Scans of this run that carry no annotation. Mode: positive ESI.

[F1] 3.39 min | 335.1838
137.059	122
153.050	116
153.090	114
155.107	102
182.057	106
189.100	142
211.079	97
211.137	99
266.937	139
285.065	92
329.162	85
333.166	293
333.205	114
335.180	999

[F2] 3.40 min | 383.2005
99.078	135
137.062	141
151.117	156
183.099	141
245.124	141
268.167	143
311.206	139
321.167	152
325.142	143
360.266	195
365.193	143
381.188	233
381.227	664
383.205	999

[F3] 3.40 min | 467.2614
137.060	160
148.056	168
167.072	151
229.051	164
234.100	205
251.132	209
267.149	176
351.176	237
369.223	182
393.215	151
425.165	168
465.212	174
465.250	432
467.266	999

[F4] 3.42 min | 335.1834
99.039	72
130.120	72
150.055	72
169.095	70
176.067	85
181.049	91
207.096	70
219.150	71
222.078	76
226.088	69
274.188	69
319.152	75
333.163	360
335.181	999

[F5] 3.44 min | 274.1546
107.082	153
135.118	116
173.094	91
174.101	103
189.109	105
193.156	108
199.155	126
201.113	101
219.179	105
241.178	91
255.059	126
256.162	139
257.185	139
274.153	999

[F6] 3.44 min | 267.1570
99.086	81
166.056	103
171.119	77
175.109	107
178.102	79
183.096	94
203.143	85
235.084	90
249.151	293
267.153	999

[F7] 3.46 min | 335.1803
125.097	109
171.123	104
184.069	99
203.133	101
223.127	118
263.151	76
275.157	156
286.044	73
298.105	86
317.242	94
319.078	84
331.162	120
333.169	216
335.183	999

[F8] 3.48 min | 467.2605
161.133	109
176.114	96
183.063	109
184.140	122
189.090	96
249.110	146
309.163	119
311.117	108
334.146	102
351.169	131
362.190	97
448.133	100
465.240	486
467.260	999

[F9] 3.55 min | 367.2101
153.090	270
161.097	295
167.109	270
181.049	254
183.090	311
249.152	311
251.127	274
286.142	278
307.188	246
335.173	426
347.181	356
349.192	589
365.134	655
365.191	999

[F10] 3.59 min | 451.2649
167.068	117
184.074	128
200.070	108
210.101	114
233.072	121
233.155	104
272.139	100
277.218	121
329.101	148
354.088	111
393.228	107
449.212	283
449.248	477
451.262	999

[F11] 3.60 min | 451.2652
177.054	112
189.124	91
211.146	93
235.093	80
239.066	73
243.141	70
252.122	79
307.184	68
335.153	70
433.199	110
435.268	196
449.215	189
449.253	224
451.263	999

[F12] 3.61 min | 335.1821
149.097	285
151.054	301
155.092	341
161.125	301
163.110	297
164.106	265
173.083	365
193.114	273
203.145	273
222.075	670
290.181	269
308.176	261
333.134	325
335.178	999

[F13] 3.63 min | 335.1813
87.042	165
141.085	215
167.072	194
171.115	162
176.067	173
186.146	191
207.138	173
241.164	194
261.191	170
319.225	261
333.130	162
333.160	455
333.199	212
335.179	999

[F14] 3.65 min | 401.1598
167.068	222
167.105	189
175.106	196
217.086	803
219.100	255
247.095	357
264.070	233
293.071	252
315.085	403
325.111	222
351.130	200
367.210	202
383.143	505
401.163	999

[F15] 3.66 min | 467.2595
93.068	138
249.151	120
251.123	286
268.158	121
293.133	130
295.153	118
309.077	115
309.174	115
332.185	118
405.244	113
464.264	194
465.172	129
465.248	483
467.260	999

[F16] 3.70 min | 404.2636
118.046	744
139.070	531
167.072	641
171.148	531
181.053	538
194.094	489
218.112	558
237.148	634
251.124	861
325.206	538
341.206	482
367.209	999
369.222	593
404.264	675

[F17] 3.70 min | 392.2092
93.066	633
125.096	589
127.070	624
179.071	571
211.078	714
266.019	678
309.175	633
357.236	687
373.202	616
374.183	999
375.251	589
389.197	624
390.193	776
390.252	714

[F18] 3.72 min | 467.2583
89.056	95
133.093	96
165.096	105
169.046	80
177.111	208
181.044	91
259.115	78
283.176	104
309.187	89
420.285	80
433.256	92
465.244	339
465.293	237
467.263	999

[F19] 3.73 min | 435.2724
165.085	105
223.102	122
227.078	116
245.108	120
249.148	154
271.152	108
315.164	122
417.265	231
418.266	139
419.239	141
425.183	139
433.212	315
433.261	111
435.270	999

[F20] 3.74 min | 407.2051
95.059	93
131.085	109
167.069	90
169.122	80
177.092	80
227.130	74
251.129	103
344.192	85
363.165	122
371.200	83
391.246	88
405.174	97
405.225	97
407.202	999

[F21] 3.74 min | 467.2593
105.034	126
133.086	321
137.096	131
139.075	140
191.141	141
215.130	136
225.109	128
270.177	143
281.131	130
283.116	135
431.228	183
465.203	356
465.242	617
467.264	999

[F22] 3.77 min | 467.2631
143.116	126
171.088	136
215.125	143
250.153	148
271.115	124
275.092	126
343.078	150
392.211	166
431.235	143
447.250	175
464.207	140
465.243	372
465.281	280
467.263	999

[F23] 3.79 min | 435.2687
105.033	131
133.082	150
135.086	162
156.105	176
159.114	182
192.106	162
203.141	127
279.179	141
369.271	135
389.203	149
400.205	137
433.224	154
433.260	211
435.268	999

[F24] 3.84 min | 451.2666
105.029	87
125.061	80
169.080	70
181.082	107
227.122	110
251.125	82
293.203	70
351.188	88
361.202	73
393.228	82
415.247	165
431.229	77
449.246	525
451.266	999

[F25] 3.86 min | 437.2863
91.054	45
97.022	49
99.046	44
157.111	53
196.099	40
196.129	48
212.136	53
252.144	49
279.129	40
342.216	58
347.216	45
419.268	50
435.235	229
437.285	999

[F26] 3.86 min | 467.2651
121.064	88
133.032	85
139.047	112
176.993	87
207.145	74
225.108	79
233.110	130
251.128	97
251.163	89
263.172	76
267.160	107
293.131	72
465.242	549
467.262	999

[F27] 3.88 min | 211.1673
99.042	352
100.046	179
119.085	304
123.073	318
133.059	241
133.100	270
135.116	826
149.060	440
169.086	275
175.144	999
176.148	318
193.155	928
194.161	236
211.166	704

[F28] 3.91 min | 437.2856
86.094	150
89.058	142
109.099	142
153.053	174
239.192	138
251.158	253
265.181	158
299.197	136
333.156	160
385.229	162
417.230	247
418.255	197
435.256	744
437.286	999

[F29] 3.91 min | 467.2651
99.077	700
107.084	815
125.064	689
133.086	999
138.025	987
139.113	838
150.091	746
247.206	735
309.161	827
335.176	895
349.166	827
393.271	700
410.212	838
449.259	769

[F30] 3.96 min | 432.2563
151.105	455
176.085	426
181.053	999
225.102	390
227.125	538
231.096	396
245.156	627
273.115	396
285.213	455
293.210	455
340.217	390
414.186	437
414.243	981
415.248	573

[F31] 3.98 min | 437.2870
135.075	28
207.111	33
209.119	30
233.085	30
251.152	37
260.041	30
262.111	31
401.228	33
418.249	28
419.266	36
420.280	28
435.231	120
435.270	192
437.283	999

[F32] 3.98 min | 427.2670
139.105	54
143.102	63
147.114	54
167.110	58
187.148	60
208.079	62
227.125	74
239.118	49
247.160	56
271.151	49
389.165	48
408.263	90
425.210	80
427.264	999

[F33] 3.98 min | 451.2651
107.051	113
149.096	96
197.075	96
211.131	117
223.128	138
281.124	104
305.170	88
335.183	220
351.227	131
367.257	88
433.249	143
435.271	156
449.251	698
451.271	999

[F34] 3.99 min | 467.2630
124.054	157
178.112	174
195.127	157
211.135	339
251.119	614
265.136	320
293.203	219
313.166	183
351.170	214
359.145	165
450.270	195
451.296	162
465.242	771
467.261	999

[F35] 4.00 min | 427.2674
83.047	101
111.040	90
135.113	142
143.104	117
161.059	109
175.075	136
277.173	89
329.075	85
339.148	104
351.170	94
372.220	85
425.222	84
425.294	135
427.269	999

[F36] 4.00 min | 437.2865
147.125	47
167.063	52
185.136	40
189.096	44
211.095	83
225.104	42
233.080	44
408.284	45
417.274	44
424.274	47
435.191	42
435.228	169
435.275	491
437.283	999

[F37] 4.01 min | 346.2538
97.067	613
133.059	441
155.106	427
175.149	469
209.065	413
210.122	999
227.123	427
227.167	462
241.068	455
249.181	579
281.088	641
291.195	413
309.200	489
327.228	730

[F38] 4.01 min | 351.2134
81.068	120
109.102	104
125.092	104
190.090	107
218.168	91
225.109	82
275.168	87
276.018	85
291.171	95
317.190	107
333.206	110
335.175	93
349.197	870
351.212	999

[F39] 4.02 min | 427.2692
83.045	892
99.047	809
106.035	975
145.099	845
159.116	785
166.084	809
191.107	785
199.088	975
209.111	999
255.093	975
262.194	856
324.139	892
393.292	821
425.257	821

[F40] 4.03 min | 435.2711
113.063	68
133.104	63
167.064	62
173.104	75
195.068	66
348.223	78
359.189	62
397.220	68
401.252	100
417.159	62
417.265	82
433.207	115
433.259	331
435.271	999

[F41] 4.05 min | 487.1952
99.046	39
133.092	39
177.053	69
178.062	98
187.080	54
191.069	68
231.096	62
245.082	42
255.159	37
257.072	36
261.108	128
325.142	999
326.145	198
470.293	35

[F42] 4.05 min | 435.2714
123.045	45
169.122	52
179.103	37
193.085	39
209.081	66
227.123	67
231.110	41
250.112	37
265.146	37
417.256	69
419.263	35
433.211	96
433.262	132
435.271	999

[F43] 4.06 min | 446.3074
119.089	515
157.091	503
159.118	540
177.107	509
195.105	559
219.145	534
227.132	955
237.076	528
261.105	710
411.267	999
413.221	917
428.286	509
431.212	591
444.259	974

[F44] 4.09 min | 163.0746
93.066	49
105.030	273
163.072	999

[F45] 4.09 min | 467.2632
194.123	84
251.120	150
265.135	113
273.172	93
289.139	75
294.145	76
345.210	83
379.204	75
393.224	75
409.233	87
449.266	167
453.274	99
465.253	498
467.265	999

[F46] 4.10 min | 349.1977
111.083	51
165.129	76
167.072	58
173.108	44
190.092	71
193.123	49
209.120	90
293.229	44
296.098	46
311.212	49
315.192	43
333.208	58
347.220	44
349.196	999

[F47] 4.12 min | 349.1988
133.085	53
133.102	65
169.085	58
175.076	58
189.085	61
199.143	51
199.196	57
217.137	58
249.147	54
275.173	54
291.158	68
315.132	56
347.211	67
349.197	999

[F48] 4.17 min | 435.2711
95.048	42
159.115	47
165.126	44
169.093	51
181.085	88
183.108	44
209.084	67
222.121	44
387.155	42
391.189	42
417.260	216
433.212	137
433.264	89
435.272	999

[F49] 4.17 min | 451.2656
153.060	55
232.143	53
235.092	72
251.123	125
268.057	61
277.134	60
336.235	52
348.145	59
431.236	58
431.268	76
436.256	51
449.250	227
449.291	82
451.269	999

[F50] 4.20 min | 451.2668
111.085	69
159.114	59
267.160	84
280.172	64
289.140	62
307.194	82
309.167	87
343.227	69
393.225	67
405.188	101
449.208	73
449.251	336
449.292	83
451.266	999

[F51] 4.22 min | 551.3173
81.068	158
183.144	145
184.072	378
191.067	208
247.169	132
262.155	141
265.077	228
316.165	150
365.213	158
393.232	182
491.287	278
493.287	145
549.302	488
551.315	999

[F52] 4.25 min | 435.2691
165.056	62
181.049	147
208.076	73
226.082	248
227.123	69
233.119	64
261.142	61
377.166	67
400.232	64
415.246	63
417.261	144
419.243	64
433.253	303
435.268	999

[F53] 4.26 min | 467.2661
99.045	297
143.104	568
150.061	160
165.130	162
225.148	185
280.171	172
289.218	160
315.172	167
351.178	233
378.290	190
411.222	188
449.262	292
465.247	999
467.269	492

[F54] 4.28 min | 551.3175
152.996	144
163.111	259
184.075	425
197.086	219
260.101	160
297.179	176
333.166	208
335.178	215
336.193	236
337.108	283
404.210	149
549.302	566
549.375	310
551.325	999

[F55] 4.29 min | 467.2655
99.041	232
165.090	202
167.037	186
183.105	204
251.121	283
337.189	158
339.151	169
413.248	149
415.257	156
449.287	156
451.269	156
465.258	394
465.307	164
467.265	999

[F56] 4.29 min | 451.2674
125.097	125
167.108	103
189.111	166
193.119	100
227.126	448
233.112	94
235.131	85
245.138	999
246.140	163
415.236	346
416.239	121
433.248	81
449.255	254
451.264	705

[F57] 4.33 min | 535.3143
195.093	64
227.167	75
240.110	79
291.156	70
295.150	70
309.167	141
310.141	75
335.183	74
343.213	72
475.266	61
517.318	83
533.268	166
533.308	217
535.320	999

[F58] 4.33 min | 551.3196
99.046	456
177.111	521
184.075	451
207.106	435
239.130	760
265.142	435
275.128	445
297.175	565
337.107	831
351.180	472
393.225	608
531.273	472
549.302	945
549.362	999

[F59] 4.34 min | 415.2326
93.067	719
97.100	345
105.066	339
193.119	351
209.076	339
239.165	339
241.175	345
249.182	381
276.124	345
283.085	416
365.263	339
371.228	351
386.147	470
397.235	999

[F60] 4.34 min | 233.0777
116.043	151
159.089	90
171.135	122
175.119	154
217.142	641
233.075	999

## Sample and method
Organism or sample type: Homo sapiens
MS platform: maXis
Preparation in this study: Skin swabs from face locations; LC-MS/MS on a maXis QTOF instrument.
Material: facial skin swab
Treatment: Colgate facial cleanser
Time: day 1, 0 hours after first use
Title: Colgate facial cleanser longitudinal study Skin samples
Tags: Facial cleanser, skin, temporal
